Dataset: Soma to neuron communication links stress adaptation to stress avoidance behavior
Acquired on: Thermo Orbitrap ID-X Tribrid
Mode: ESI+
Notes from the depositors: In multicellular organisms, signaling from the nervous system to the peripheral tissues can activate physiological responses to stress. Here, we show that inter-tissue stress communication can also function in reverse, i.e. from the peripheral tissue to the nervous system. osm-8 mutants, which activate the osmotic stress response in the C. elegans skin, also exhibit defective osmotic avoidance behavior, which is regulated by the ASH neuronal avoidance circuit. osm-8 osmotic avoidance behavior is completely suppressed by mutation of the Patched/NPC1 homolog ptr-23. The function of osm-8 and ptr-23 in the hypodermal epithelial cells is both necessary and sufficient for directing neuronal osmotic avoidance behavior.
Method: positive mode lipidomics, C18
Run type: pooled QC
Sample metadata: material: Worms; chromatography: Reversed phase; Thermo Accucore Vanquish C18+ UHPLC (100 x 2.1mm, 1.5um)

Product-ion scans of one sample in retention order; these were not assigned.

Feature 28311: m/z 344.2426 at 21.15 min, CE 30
strong (>30%): 289.2688 104.0895 102.1268 88.1123

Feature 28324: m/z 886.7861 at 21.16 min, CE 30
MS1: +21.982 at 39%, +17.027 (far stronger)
strong (>30%): 886.7936 604.5327 603.5372 601.5233 589.5183 135.1165 123.1161 121.1019 109.1012 95.0853

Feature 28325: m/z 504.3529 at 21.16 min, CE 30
strong (>30%): 181.0946 113.0218 102.1282 88.1120

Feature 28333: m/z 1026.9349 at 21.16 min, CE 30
strong (>30%): 966.2344 681.9725 354.0170 353.0428 326.0047 112.9757

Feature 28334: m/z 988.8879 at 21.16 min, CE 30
strong (>30%): 103.1311
medium (5-30%): 849.5048 258.1670 123.1407

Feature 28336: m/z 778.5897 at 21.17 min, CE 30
strong (>30%): 116.1429
medium (5-30%): 576.1779 439.5023 331.3523 255.9125 181.0472 84.9761

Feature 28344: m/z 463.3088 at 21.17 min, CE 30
strong (>30%): 440.9016 234.8458 199.0932 161.0387 88.1121 73.0822 56.8999

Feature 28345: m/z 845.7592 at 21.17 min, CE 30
strong (>30%): 320.6844 215.7501 184.0741 135.1157 110.0913 95.0857

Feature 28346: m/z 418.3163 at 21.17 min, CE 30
strong (>30%): 335.2899 102.1273 92.6340 88.1119 53.7790 51.5217

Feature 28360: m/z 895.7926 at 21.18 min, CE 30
strong (>30%): 595.5394 593.5438 591.5341 325.2733 194.1149 97.1002

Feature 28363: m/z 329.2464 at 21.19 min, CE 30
strong (>30%): 102.1276 88.1117
medium (5-30%): 310.1982 51.9437

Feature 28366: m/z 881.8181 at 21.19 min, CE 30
strong (>30%): 267.6634 125.1097 97.9738
